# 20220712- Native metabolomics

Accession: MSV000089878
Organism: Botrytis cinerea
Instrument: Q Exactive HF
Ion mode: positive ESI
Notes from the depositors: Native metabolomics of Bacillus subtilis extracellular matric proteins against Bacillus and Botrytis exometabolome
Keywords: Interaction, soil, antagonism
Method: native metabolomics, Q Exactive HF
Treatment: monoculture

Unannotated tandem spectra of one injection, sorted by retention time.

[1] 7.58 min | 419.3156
71.086;100.00,
149.023;88.92,
57.071;52.49,
85.102;40.28,
303.327;4.97,
74.097;4.36,
142.168;2.96,
383.278;2.91,
282.711;2.81

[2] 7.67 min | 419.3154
71.086;100.00,
149.023;91.21,
85.102;50.54,
57.071;49.27,
222.241;7.30,
74.097;3.70,
403.877;2.78,
344.408;2.78,
112.109;2.68,
188.069;2.54,
110.853;2.39,
51.906;2.39,
61.949;2.33,
74.080;2.26,
110.022;2.24

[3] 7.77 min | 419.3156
71.086;100.00,
149.023;84.47,
85.102;48.58,
57.071;47.31,
74.097;3.36,
316.921;3.14,
225.131;2.94,
197.174;2.54,
219.210;2.52

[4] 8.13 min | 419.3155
71.086;100.00,
149.023;85.40,
85.102;57.18,
57.071;51.46,
166.987;2.96,
74.097;2.95,
116.927;2.80,
325.236;2.63

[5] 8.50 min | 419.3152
71.086;100.00,
149.023;77.64,
57.071;48.61,
85.102;45.09,
218.755;16.02,
303.326;3.52,
355.720;2.95,
383.812;2.94,
228.146;2.78,
220.948;2.74,
407.364;2.68,
235.144;2.59

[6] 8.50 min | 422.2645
74.097;100.00,
57.070;11.79,
303.335;10.11,
303.301;5.94,
151.092;5.08,
169.134;4.56

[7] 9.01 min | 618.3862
70.066;100.00,
263.139;79.69,
72.081;25.07,
74.097;24.48,
57.071;3.92,
221.999;3.35,
166.085;2.32

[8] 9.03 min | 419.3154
149.023;100.00,
71.086;99.41,
85.102;57.32,
57.071;54.64,
224.971;4.68,
391.349;3.26,
202.221;3.06

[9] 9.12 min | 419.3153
71.086;100.00,
149.023;91.60,
57.071;52.54,
85.102;46.22,
92.931;3.54

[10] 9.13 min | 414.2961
74.097;100.00,
182.118;12.78,
57.071;11.84,
255.113;6.41,
224.981;5.62,
244.975;4.26,
94.947;3.40,
66.077;3.11

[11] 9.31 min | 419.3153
71.086;100.00,
149.023;74.46,
57.071;52.20,
85.102;44.82,
270.848;2.78,
167.033;2.66,
59.938;2.64,
100.023;2.35

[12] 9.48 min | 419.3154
71.086;100.00,
149.023;86.62,
57.071;54.35,
85.102;44.04,
303.328;4.30

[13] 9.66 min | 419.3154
71.086;100.00,
149.023;80.47,
85.102;50.78,
57.071;49.22,
303.320;5.00,
211.841;3.41,
340.722;3.31,
86.038;2.97,
287.973;2.91,
293.811;2.84

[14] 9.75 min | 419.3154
71.086;100.00,
149.023;87.35,
57.071;48.68,
85.102;48.02,
204.893;2.69,
382.096;2.58,
55.051;2.39

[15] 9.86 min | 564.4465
74.097;100.00,
89.060;11.49,
57.071;6.60,
69.974;3.76,
138.037;3.75

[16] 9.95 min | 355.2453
355.245;100.00,
91.058;22.95,
285.009;18.82,
73.047;13.02,
99.892;5.45,
304.007;4.89

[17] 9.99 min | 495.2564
495.256;100.00,
303.335;8.70,
375.826;4.77,
296.024;4.55

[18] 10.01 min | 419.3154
71.086;100.00,
149.023;96.88,
57.071;53.91,
85.102;45.41,
303.315;3.88,
103.994;3.64,
353.338;3.10

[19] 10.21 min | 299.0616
181.013;100.00,
221.098;84.95,
253.196;43.52,
211.147;39.51,
283.029;38.77,
221.120;35.13,
155.084;28.64

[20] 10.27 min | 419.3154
71.086;100.00,
149.023;82.62,
57.071;50.05,
85.102;45.80,
303.336;3.59,
245.958;2.58

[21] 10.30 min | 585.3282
70.066;100.00,
229.154;71.09,
244.097;31.47,
216.102;29.05,
218.846;19.10,
329.186;6.67,
303.337;5.38,
111.139;4.06,
477.323;3.99,
62.042;3.67

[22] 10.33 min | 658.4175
229.155;100.00,
70.066;85.74,
244.097;23.73,
216.101;16.03,
74.097;14.22,
329.185;5.00,
616.878;4.10,
358.949;3.87,
354.682;3.83,
509.409;3.53,
318.199;3.52

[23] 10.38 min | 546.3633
74.097;100.00,
219.090;20.24,
219.115;13.75,
57.070;12.89,
303.323;10.15,
225.270;7.12,
199.779;6.52,
195.887;6.12,
126.052;5.68,
121.033;5.68

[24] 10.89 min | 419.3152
71.086;100.00,
149.023;98.49,
57.071;53.42,
85.102;47.41,
222.793;6.09,
228.158;2.78

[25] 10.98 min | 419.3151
71.086;100.00,
149.023;89.26,
57.071;58.98,
85.102;52.39,
225.926;3.50,
167.034;3.29,
399.838;2.50,
144.891;2.44

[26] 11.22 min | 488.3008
74.097;100.00,
119.085;17.19,
218.933;12.84,
218.959;10.19,
57.070;9.64,
303.319;6.73,
55.893;4.15

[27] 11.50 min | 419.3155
71.086;100.00,
149.023;92.53,
57.071;55.32,
85.102;48.58,
303.324;5.65,
92.905;2.59,
161.855;2.53,
183.857;2.38,
159.193;2.33

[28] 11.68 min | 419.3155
71.086;100.00,
149.023;87.16,
57.071;51.42,
85.102;44.17,
372.252;7.23,
182.190;4.30,
303.331;3.62,
82.028;2.52,
195.951;2.47,
253.833;2.31,
91.129;2.21,
339.780;2.19,
164.210;2.11,
333.134;2.10

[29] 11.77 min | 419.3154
149.023;100.00,
71.086;97.95,
85.102;52.34,
57.071;51.22,
219.254;8.73,
303.325;3.56,
65.953;2.54

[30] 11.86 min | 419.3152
71.086;100.00,
149.023;96.34,
57.071;63.23,
85.102;52.69,
221.149;9.15,
259.120;2.79,
226.847;2.77,
55.944;2.54
